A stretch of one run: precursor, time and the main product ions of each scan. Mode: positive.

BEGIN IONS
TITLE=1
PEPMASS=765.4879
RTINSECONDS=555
226.955 39
288.921 29
309.239 41
384.286 29
399.291 30
424.891 38
495.301 59
511.287 100
512.300 42
523.239 27
550.641 27
558.844 27
759.511 29
763.502 32
END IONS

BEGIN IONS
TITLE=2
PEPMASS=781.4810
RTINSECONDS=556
185.040 45
366.179 42
413.214 100
429.174 51
495.286 41
513.289 56
525.340 44
567.325 64
569.314 44
623.354 42
637.393 47
697.422 44
779.484 44
779.524 81
END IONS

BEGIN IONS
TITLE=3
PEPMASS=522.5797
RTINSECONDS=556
215.076 68
298.309 53
392.259 90
404.166 54
419.754 57
441.058 54
444.811 59
474.671 56
480.285 60
489.810 57
498.495 71
500.341 65
502.730 100
520.566 69
END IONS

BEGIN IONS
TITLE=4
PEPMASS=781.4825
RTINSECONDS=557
158.967 50
181.047 50
185.040 74
373.113 64
389.272 50
413.210 54
430.911 75
443.209 52
495.294 71
567.316 95
568.310 100
623.378 56
683.448 54
778.686 50
END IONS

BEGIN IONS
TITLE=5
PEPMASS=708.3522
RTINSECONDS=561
226.950 8
488.211 10
501.229 11
502.219 11
600.334 40
601.339 17
606.345 10
616.323 14
617.330 16
618.327 9
690.366 100
690.437 9
691.366 38
692.365 9
END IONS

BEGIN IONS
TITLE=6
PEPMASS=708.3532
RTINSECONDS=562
447.254 5
448.263 5
502.234 7
503.241 5
589.337 6
600.333 30
601.332 14
616.324 7
617.332 17
619.344 5
642.935 5
690.363 100
691.365 41
692.371 12
END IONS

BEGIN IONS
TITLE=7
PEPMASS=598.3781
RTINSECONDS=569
158.972 53
161.120 62
226.952 100
235.131 57
311.289 70
336.260 60
362.932 98
393.004 54
402.291 59
443.838 51
447.228 54
572.386 51
595.921 57
596.412 63
END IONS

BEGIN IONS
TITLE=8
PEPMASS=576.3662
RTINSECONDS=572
135.115 38
144.074 40
158.954 39
218.113 39
310.272 37
369.791 40
374.182 40
426.311 37
496.009 52
514.417 38
565.385 39
573.385 73
573.400 44
574.406 100
END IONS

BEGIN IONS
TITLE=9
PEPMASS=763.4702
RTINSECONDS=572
225.081 40
226.953 89
288.917 78
326.112 39
356.907 41
420.878 41
491.344 39
495.298 100
495.340 42
496.290 41
509.271 59
594.790 41
671.724 40
687.173 46
END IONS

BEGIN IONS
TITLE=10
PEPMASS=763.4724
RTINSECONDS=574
223.954 36
224.878 28
226.953 100
284.925 32
291.199 56
311.255 57
495.293 27
509.269 31
510.270 34
522.579 41
694.765 30
756.464 28
761.466 47
761.536 44
END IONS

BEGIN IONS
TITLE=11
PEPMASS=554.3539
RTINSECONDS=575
113.987 46
236.902 42
236.963 42
240.885 41
390.228 43
417.742 43
497.172 42
506.123 42
523.267 41
543.383 50
551.326 46
551.895 100
552.305 80
552.377 78
END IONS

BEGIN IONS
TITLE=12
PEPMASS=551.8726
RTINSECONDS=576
111.117 62
133.087 73
262.932 70
322.271 53
377.203 56
433.210 65
466.885 64
509.990 53
520.489 52
527.208 51
532.517 100
543.387 65
548.383 54
549.260 59
END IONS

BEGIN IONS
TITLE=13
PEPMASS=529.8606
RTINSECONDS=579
122.008 79
226.954 81
232.120 82
307.153 69
360.874 71
361.789 74
417.111 74
417.327 82
423.464 68
458.993 92
493.331 74
499.251 65
521.362 71
521.873 100
END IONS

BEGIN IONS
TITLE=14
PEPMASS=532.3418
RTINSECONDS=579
199.106 51
226.952 71
342.196 57
427.801 45
430.910 51
451.202 56
462.776 65
481.272 47
497.896 50
519.495 49
521.370 62
521.869 50
529.378 47
530.381 100
END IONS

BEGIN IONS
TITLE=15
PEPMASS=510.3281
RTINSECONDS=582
133.092 32
314.741 33
377.208 34
385.387 37
446.824 34
449.799 36
482.146 35
491.212 33
499.353 34
500.359 33
507.339 40
508.366 39
508.548 100
508.583 81
END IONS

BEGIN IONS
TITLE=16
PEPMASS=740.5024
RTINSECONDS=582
200.955 71
221.000 25
329.238 34
332.826 27
345.240 26
465.222 44
512.974 30
564.496 100
564.713 27
565.499 71
577.550 32
596.539 25
601.532 27
737.511 36
END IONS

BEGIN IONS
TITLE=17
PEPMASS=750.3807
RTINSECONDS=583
140.072 8
158.970 9
380.240 8
464.244 12
572.510 10
573.520 8
597.279 9
709.378 100
710.379 30
711.377 37
711.553 9
712.378 16
713.375 11
747.857 16
END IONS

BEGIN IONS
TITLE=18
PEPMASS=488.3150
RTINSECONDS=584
158.960 58
174.025 56
207.181 61
220.929 100
257.120 74
298.925 61
308.795 57
419.881 56
448.488 65
450.724 57
466.318 57
469.124 71
477.342 61
478.342 72
END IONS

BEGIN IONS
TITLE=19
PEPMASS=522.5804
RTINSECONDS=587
184.889 38
300.913 42
308.816 52
314.907 48
337.185 49
388.859 92
488.330 100
489.333 46
489.840 59
519.294 48
520.588 35
END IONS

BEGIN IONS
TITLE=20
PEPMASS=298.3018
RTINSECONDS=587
140.845 70
143.005 48
169.166 56
184.887 100
232.126 61
238.888 48
258.267 56
270.156 70
275.270 47
END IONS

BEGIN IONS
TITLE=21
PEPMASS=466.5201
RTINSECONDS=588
102.072 67
127.043 55
158.972 83
187.003 63
200.997 53
214.251 49
242.285 100
329.189 61
330.838 58
353.203 57
368.189 63
430.274 58
454.052 66
463.824 58
END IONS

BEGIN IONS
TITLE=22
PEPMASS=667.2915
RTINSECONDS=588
422.243 36
465.225 50
493.222 30
503.243 85
504.243 70
521.287 68
523.306 32
549.284 72
550.286 60
551.283 35
565.282 31
566.290 100
567.292 56
593.275 78
END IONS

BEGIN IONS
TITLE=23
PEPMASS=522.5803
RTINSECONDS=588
175.148 36
184.888 35
185.891 36
194.943 35
199.997 35
202.867 43
210.114 40
216.916 36
252.870 52
314.847 34
320.870 44
388.849 100
410.750 34
456.846 39
END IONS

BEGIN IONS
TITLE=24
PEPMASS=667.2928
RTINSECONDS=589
421.238 20
465.228 25
466.234 22
503.244 27
504.253 23
521.289 38
549.286 51
550.289 41
566.285 100
567.292 24
575.269 43
593.278 29
649.299 35
665.665 24
END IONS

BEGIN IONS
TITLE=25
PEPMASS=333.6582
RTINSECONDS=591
222.076 58
224.121 64
236.131 62
239.116 57
243.120 79
244.134 65
251.124 65
252.127 64
265.125 79
266.121 100
273.137 59
281.146 63
295.153 88
324.667 92
END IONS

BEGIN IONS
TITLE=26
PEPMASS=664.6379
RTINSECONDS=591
226.952 49
284.288 75
422.245 45
491.211 46
503.247 76
537.256 43
549.288 82
551.253 43
565.289 64
567.290 86
575.265 90
593.274 100
648.654 45
650.308 44
END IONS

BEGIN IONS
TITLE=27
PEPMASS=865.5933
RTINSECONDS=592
164.960 40
226.952 100
272.201 49
381.304 40
387.030 49
388.861 48
431.898 40
527.147 46
655.267 49
777.378 53
795.389 76
796.403 40
796.644 37
847.412 50
END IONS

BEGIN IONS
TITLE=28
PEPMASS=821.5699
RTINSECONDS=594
226.951 100
266.215 60
315.267 52
326.903 53
362.919 49
546.045 58
546.636 53
636.744 59
653.868 48
750.400 66
751.278 54
767.600 52
817.535 59
817.643 68
END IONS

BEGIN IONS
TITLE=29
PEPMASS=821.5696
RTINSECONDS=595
158.967 37
216.931 50
226.953 100
294.943 37
370.120 36
372.751 44
537.291 42
554.754 40
706.471 41
741.735 40
768.434 42
778.774 50
818.646 37
819.528 61
END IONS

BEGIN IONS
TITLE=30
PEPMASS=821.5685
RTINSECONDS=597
158.963 43
200.961 35
226.949 100
244.927 35
253.222 38
352.847 36
366.915 41
526.331 37
565.238 36
588.343 46
638.800 37
656.329 34
679.464 36
773.452 35
END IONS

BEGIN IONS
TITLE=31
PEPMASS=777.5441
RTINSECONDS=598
158.968 77
194.946 73
226.952 100
230.987 63
295.213 65
326.810 61
341.261 63
343.928 69
370.128 66
430.910 79
456.953 76
474.086 73
598.446 63
775.462 76
END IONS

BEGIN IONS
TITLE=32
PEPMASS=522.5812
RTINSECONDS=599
133.869 57
142.936 76
184.890 57
203.071 83
250.890 55
265.274 57
270.314 57
294.215 57
320.866 60
388.851 72
456.859 59
465.519 100
491.331 58
520.511 78
END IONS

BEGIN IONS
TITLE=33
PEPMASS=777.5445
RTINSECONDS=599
214.128 77
226.954 100
252.884 100
301.089 80
301.219 93
313.901 71
367.853 69
401.135 69
438.196 74
483.177 74
547.495 79
595.699 69
653.502 89
774.559 72
END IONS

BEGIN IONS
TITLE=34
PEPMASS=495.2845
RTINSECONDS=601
190.003 18
203.031 24
226.951 100
241.018 23
246.969 18
320.106 20
337.810 18
382.842 22
431.415 17
432.312 17
437.180 20
479.780 21
489.808 20
492.559 42
END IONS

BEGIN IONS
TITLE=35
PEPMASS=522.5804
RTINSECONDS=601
184.892 96
219.087 100
236.238 90
252.877 96
264.269 80
307.135 73
320.857 70
321.132 63
328.215 61
336.670 64
413.288 63
474.314 79
488.334 70
503.320 73
END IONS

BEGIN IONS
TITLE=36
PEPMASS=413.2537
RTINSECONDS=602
109.103 100
110.110 22
111.124 25
266.108 27
267.269 29
273.157 24
301.135 28
302.148 20
306.125 21
371.746 20
410.473 36
411.271 21
411.305 48
411.347 25
END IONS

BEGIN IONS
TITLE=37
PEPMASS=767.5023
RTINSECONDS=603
158.961 38
226.950 100
227.956 35
309.239 38
430.903 60
495.304 40
497.308 51
511.295 72
566.897 36
702.457 35
708.780 35
763.582 35
765.511 49
765.690 38
END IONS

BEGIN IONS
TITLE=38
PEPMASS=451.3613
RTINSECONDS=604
190.053 60
218.920 49
249.918 70
260.120 65
275.789 79
293.049 48
313.179 55
315.144 53
363.211 70
390.854 53
392.252 100
404.859 45
448.320 51
449.288 51
END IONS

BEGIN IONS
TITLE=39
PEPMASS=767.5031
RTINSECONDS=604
158.963 16
185.043 13
226.953 100
296.867 13
362.927 13
364.977 13
430.916 16
437.147 13
438.171 12
497.310 21
498.899 29
511.293 30
765.501 21
765.540 33
END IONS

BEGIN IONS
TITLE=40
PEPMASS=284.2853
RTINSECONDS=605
92.001 65
97.099 100
121.104 66
122.059 65
194.199 66
202.869 60
203.869 60
215.894 78
219.052 89
230.864 66
232.997 58
261.901 71
265.255 63
279.915 58
END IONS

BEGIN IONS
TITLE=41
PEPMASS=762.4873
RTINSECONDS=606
218.922 49
226.952 100
227.954 46
263.120 49
306.884 46
352.907 55
413.275 54
420.790 49
427.825 48
471.291 49
485.231 54
540.724 56
611.979 49
628.854 69
END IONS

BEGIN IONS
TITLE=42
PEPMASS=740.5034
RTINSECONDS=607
174.951 5
226.947 7
546.481 9
550.557 5
564.429 6
564.495 100
565.498 38
566.500 11
567.924 5
568.473 5
606.505 16
618.397 6
696.540 5
707.456 8
END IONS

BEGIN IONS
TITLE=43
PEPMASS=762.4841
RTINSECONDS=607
135.018 53
158.962 95
160.976 52
202.989 53
226.950 100
300.983 61
446.286 53
592.832 52
659.786 62
701.515 49
730.472 49
744.501 60
745.019 59
746.513 60
END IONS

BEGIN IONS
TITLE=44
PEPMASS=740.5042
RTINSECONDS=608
104.953 5
226.951 7
288.928 7
310.269 6
472.891 5
546.491 5
557.806 6
563.003 5
564.498 100
565.497 36
566.510 6
585.484 5
606.370 6
606.498 13
END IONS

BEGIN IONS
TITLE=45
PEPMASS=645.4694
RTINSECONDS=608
71.993 59
169.179 63
184.886 68
226.954 63
236.146 64
273.138 72
294.936 60
430.915 71
442.860 100
515.507 57
528.219 61
634.462 67
639.380 76
642.430 64
END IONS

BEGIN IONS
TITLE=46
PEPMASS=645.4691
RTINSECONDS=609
158.962 98
226.949 100
252.878 39
263.782 39
282.221 39
307.205 45
340.368 44
369.898 41
374.891 40
383.074 40
432.213 40
435.201 48
614.888 42
643.548 47
END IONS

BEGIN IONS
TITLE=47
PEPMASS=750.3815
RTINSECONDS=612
158.965 4
226.951 9
310.873 4
391.275 3
465.138 4
549.359 4
567.513 4
578.501 7
693.349 5
709.379 100
710.384 40
711.378 47
712.385 22
713.389 6
END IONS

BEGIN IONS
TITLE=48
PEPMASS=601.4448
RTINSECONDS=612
105.069 36
173.152 33
214.155 39
224.963 35
226.952 35
261.138 35
263.120 65
303.138 39
331.218 49
562.427 35
582.508 33
584.999 39
598.901 36
599.505 100
END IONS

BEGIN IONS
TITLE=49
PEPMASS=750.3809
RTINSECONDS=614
158.965 7
218.929 4
226.950 10
651.043 3
653.324 4
709.381 100
709.522 4
710.382 38
711.380 65
712.383 26
713.387 8
742.729 4
746.847 6
747.069 3
END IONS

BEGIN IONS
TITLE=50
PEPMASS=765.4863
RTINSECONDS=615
226.951 100
291.190 24
362.921 31
430.908 41
497.309 19
498.898 23
509.268 24
510.271 23
566.904 28
634.881 30
762.509 57
763.512 29
763.648 20
763.702 20
END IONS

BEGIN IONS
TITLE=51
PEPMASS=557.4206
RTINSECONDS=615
158.958 68
226.949 100
252.868 68
270.853 71
288.921 68
311.926 73
354.892 70
355.879 70
471.836 70
514.418 70
515.448 71
524.862 82
549.792 73
554.543 70
END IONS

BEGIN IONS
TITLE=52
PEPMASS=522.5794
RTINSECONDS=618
184.893 69
185.890 56
224.837 54
252.877 100
271.322 56
336.842 58
361.790 57
362.930 59
386.870 74
388.859 69
391.196 57
434.193 61
515.077 65
520.816 58
END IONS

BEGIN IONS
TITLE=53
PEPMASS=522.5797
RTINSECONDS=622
142.940 35
163.178 38
184.888 100
216.925 35
231.896 36
270.309 74
288.921 39
318.200 36
320.864 96
388.851 88
389.839 43
490.798 39
505.886 41
519.323 43
END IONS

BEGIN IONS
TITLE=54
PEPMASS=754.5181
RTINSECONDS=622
226.957 12
277.142 13
335.097 12
578.509 55
579.519 41
580.522 18
686.642 17
694.339 15
709.379 72
710.384 89
711.379 100
712.383 56
713.393 13
714.381 13
END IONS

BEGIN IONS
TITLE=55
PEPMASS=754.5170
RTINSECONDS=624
158.961 8
226.950 27
552.857 10
578.511 27
579.510 11
686.646 13
687.644 10
709.376 74
710.383 71
711.379 100
712.381 32
713.396 10
751.593 8
752.526 8
END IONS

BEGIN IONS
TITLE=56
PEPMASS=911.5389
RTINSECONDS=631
226.951 100
227.960 25
347.091 31
430.920 44
495.290 21
498.905 31
608.872 27
628.635 22
634.883 22
646.864 22
657.345 47
658.344 24
776.514 26
909.663 28
END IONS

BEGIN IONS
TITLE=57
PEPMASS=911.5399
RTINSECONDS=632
158.968 14
226.950 51
237.144 14
311.257 37
347.110 21
362.926 17
498.913 16
549.468 15
657.347 100
658.343 43
659.351 37
750.517 27
873.650 18
909.660 18
END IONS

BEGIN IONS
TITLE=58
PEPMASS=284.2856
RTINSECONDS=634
99.054 75
124.110 100
128.084 88
162.977 91
200.983 71
201.997 79
207.987 80
218.931 71
242.017 71
243.059 64
243.881 88
261.897 70
262.913 80
282.278 84
END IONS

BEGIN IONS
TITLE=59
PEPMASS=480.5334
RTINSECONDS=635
140.962 53
215.128 49
218.113 45
220.176 43
240.265 55
242.293 64
252.877 48
254.275 60
259.279 51
336.173 45
439.947 52
441.298 100
442.464 55
478.385 43
END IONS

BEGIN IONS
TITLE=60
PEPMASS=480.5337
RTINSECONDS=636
110.112 86
144.983 84
184.898 98
217.118 98
227.125 100
242.280 92
306.905 73
352.339 90
372.263 88
380.018 76
439.142 80
442.301 84
447.068 80
458.805 88
END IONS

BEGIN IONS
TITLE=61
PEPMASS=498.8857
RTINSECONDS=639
71.910 7
153.026 8
158.964 25
162.947 6
169.192 6
226.952 100
227.954 14
294.933 10
362.878 6
362.925 21
388.854 11
438.801 7
496.315 6
496.837 14
END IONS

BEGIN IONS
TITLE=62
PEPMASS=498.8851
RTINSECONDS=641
158.966 14
195.015 5
211.006 6
226.951 100
227.951 5
228.953 5
294.942 9
320.861 9
362.929 30
395.221 5
430.917 6
495.576 10
496.322 6
496.568 10
END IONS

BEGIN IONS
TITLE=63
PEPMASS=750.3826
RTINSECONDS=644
226.951 19
336.933 9
362.923 13
430.914 19
433.294 9
672.407 9
686.640 17
693.323 9
709.380 100
709.466 9
710.382 22
711.377 58
712.387 26
747.848 9
END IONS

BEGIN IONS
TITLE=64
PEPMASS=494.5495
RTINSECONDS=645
101.901 15
110.112 21
158.965 16
216.931 16
226.950 100
238.940 18
242.898 15
274.821 16
362.923 22
408.029 16
446.160 16
478.491 17
491.813 16
492.552 34
END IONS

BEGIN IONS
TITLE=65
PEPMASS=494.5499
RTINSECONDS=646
137.094 14
158.964 22
184.892 13
226.952 100
229.266 12
270.324 23
288.927 11
298.158 11
362.926 29
447.780 13
460.803 12
460.897 18
491.420 12
492.553 44
END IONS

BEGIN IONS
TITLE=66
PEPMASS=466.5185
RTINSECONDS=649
158.966 100
190.901 49
228.086 67
242.293 54
294.936 68
327.342 56
330.042 52
352.804 71
354.858 50
383.978 74
408.752 70
451.460 52
464.150 62
464.526 61
END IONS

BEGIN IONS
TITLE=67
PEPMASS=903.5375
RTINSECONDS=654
158.963 17
226.951 100
294.938 11
362.929 20
430.913 13
509.923 10
545.247 12
575.257 12
634.874 11
669.277 10
702.873 18
770.850 18
899.537 12
901.556 18
END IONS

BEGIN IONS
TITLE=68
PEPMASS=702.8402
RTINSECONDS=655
158.966 19
196.056 7
226.951 54
245.931 7
294.935 12
362.929 47
430.915 100
431.918 12
432.906 15
474.259 8
498.901 15
566.890 17
567.892 8
634.882 10
END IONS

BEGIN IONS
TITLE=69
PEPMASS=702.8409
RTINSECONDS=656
158.963 65
184.007 11
226.953 100
294.937 15
362.929 41
430.915 86
431.915 28
432.922 25
498.903 24
566.885 34
567.885 15
569.138 12
634.869 27
698.984 18
END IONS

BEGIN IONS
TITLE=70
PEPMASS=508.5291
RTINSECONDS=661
226.951 100
256.264 35
257.269 26
284.294 28
285.294 24
306.895 25
329.962 23
348.799 23
358.199 27
372.171 35
430.910 26
483.042 23
505.517 23
506.396 27
END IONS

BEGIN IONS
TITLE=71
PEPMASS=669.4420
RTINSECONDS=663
198.001 14
226.951 92
362.926 100
364.940 14
430.908 37
432.917 13
498.903 33
634.883 17
636.363 14
658.738 15
662.047 14
666.433 15
667.439 18
667.556 18
END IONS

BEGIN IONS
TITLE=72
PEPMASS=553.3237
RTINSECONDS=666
264.269 9
278.290 5
385.154 6
420.890 5
441.215 11
497.281 100
497.358 7
498.282 38
498.341 6
499.285 16
508.546 13
534.523 7
550.627 6
551.694 5
END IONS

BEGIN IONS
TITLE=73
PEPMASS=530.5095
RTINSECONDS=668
109.102 17
125.095 15
158.965 30
163.147 17
177.174 20
226.023 16
226.951 100
227.951 16
259.247 15
311.129 15
333.152 15
362.925 15
469.841 15
528.541 19
END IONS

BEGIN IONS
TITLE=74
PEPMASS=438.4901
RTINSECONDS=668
130.986 83
161.985 68
170.154 71
195.099 61
214.247 65
253.872 65
328.042 62
352.399 59
371.163 100
380.877 68
398.052 58
421.379 70
436.203 59
436.827 71
END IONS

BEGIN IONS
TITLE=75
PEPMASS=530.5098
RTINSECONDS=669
158.965 39
226.953 100
227.958 11
241.201 13
253.152 14
362.924 23
394.976 12
468.328 11
469.836 11
487.018 11
515.900 10
520.313 12
527.323 13
528.549 20
END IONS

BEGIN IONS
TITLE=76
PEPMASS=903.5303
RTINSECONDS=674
158.965 19
226.952 100
362.925 31
430.918 16
473.922 11
498.908 13
520.250 13
566.890 28
575.276 18
661.300 17
702.859 14
770.843 16
833.565 13
838.820 11
END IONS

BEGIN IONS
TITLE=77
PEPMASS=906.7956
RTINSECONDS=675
158.963 18
226.952 100
294.940 13
362.927 21
373.225 12
489.261 12
498.894 21
566.893 15
567.925 12
575.269 21
634.890 12
661.311 12
702.860 16
903.560 20
END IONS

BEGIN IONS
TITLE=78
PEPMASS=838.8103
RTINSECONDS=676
156.981 9
158.963 13
226.953 100
244.931 10
263.133 10
301.149 8
362.927 20
374.272 9
430.913 20
498.914 13
566.893 26
634.877 10
702.863 19
757.512 11
END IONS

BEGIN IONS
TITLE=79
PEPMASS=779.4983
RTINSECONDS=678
226.949 78
294.945 18
390.862 18
446.863 21
494.583 21
495.293 100
496.294 37
524.826 20
573.788 19
586.515 21
744.052 22
776.849 29
777.540 19
777.892 21
END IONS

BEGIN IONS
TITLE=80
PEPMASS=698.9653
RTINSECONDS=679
125.944 8
158.963 18
200.958 9
226.951 100
311.290 9
362.923 19
404.923 9
430.913 26
435.725 8
494.929 9
498.909 17
566.885 12
567.907 8
669.471 8
END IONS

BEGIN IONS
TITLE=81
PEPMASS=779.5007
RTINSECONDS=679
57.938 7
185.043 8
226.953 33
236.134 8
273.092 7
309.281 7
311.257 11
430.916 16
442.873 7
474.314 7
495.293 100
496.298 21
556.852 8
641.843 7
END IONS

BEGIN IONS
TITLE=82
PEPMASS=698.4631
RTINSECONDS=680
158.964 16
208.878 12
216.925 9
226.953 100
311.296 10
362.926 15
363.052 10
380.252 9
388.940 11
430.914 38
498.906 20
566.893 23
629.080 9
634.881 15
END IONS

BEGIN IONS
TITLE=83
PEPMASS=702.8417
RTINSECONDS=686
99.876 8
158.966 9
226.953 58
294.934 14
362.927 33
363.927 12
430.913 100
498.898 31
566.891 33
698.489 8
698.992 21
699.493 32
699.988 12
700.492 10
END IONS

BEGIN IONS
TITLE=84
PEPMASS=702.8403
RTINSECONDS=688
158.964 26
226.952 60
227.954 9
228.956 10
294.940 12
362.925 27
430.914 100
431.916 13
431.972 10
498.901 35
566.891 18
591.382 11
698.985 37
699.484 24
END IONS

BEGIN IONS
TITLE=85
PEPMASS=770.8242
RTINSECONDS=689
158.963 42
226.952 100
263.123 24
362.926 16
430.913 49
431.923 10
498.903 53
566.885 60
634.874 49
650.371 16
657.558 10
702.859 10
703.495 10
768.537 11
END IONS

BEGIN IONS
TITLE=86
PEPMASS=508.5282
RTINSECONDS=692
165.147 30
180.135 34
226.953 82
256.265 70
284.293 100
285.010 32
285.294 32
303.075 30
304.185 32
324.343 37
345.999 31
439.170 37
498.189 30
506.528 89
END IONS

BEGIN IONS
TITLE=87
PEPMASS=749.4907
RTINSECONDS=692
214.831 16
226.953 52
430.918 17
495.294 100
496.303 19
504.352 17
686.628 24
693.341 17
709.386 85
710.388 25
711.383 43
746.860 40
747.629 22
747.862 16
END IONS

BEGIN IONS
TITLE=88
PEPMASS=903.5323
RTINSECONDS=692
158.965 24
226.954 100
294.937 24
362.926 31
430.912 45
498.949 13
547.273 27
548.274 15
566.888 16
575.270 22
661.305 22
662.315 15
703.870 15
770.850 28
END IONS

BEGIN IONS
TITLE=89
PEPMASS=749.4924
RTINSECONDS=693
158.966 16
226.950 18
228.962 11
311.257 16
430.916 14
474.937 15
495.294 100
496.298 22
709.381 25
710.389 16
711.379 34
712.381 15
746.852 26
747.521 8
END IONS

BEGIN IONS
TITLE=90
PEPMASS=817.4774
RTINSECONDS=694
112.963 14
135.012 12
149.020 11
158.967 21
226.953 35
243.078 12
246.063 11
296.093 11
495.293 26
496.300 14
749.518 100
750.517 72
751.521 23
815.549 14
END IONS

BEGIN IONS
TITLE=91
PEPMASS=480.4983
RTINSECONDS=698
107.984 45
163.152 39
208.947 43
219.211 44
226.958 38
228.237 71
242.247 38
256.158 47
256.266 100
275.276 36
284.292 72
298.309 38
340.365 40
477.316 38
END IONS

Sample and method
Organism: Cyanobacteria
Acquired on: maXis
Preparation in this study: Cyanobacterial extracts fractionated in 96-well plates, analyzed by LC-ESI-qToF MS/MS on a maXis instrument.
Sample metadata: method: LC-ESI-qToF MS/MS, maXis
Title: Cyanobacteria
Repository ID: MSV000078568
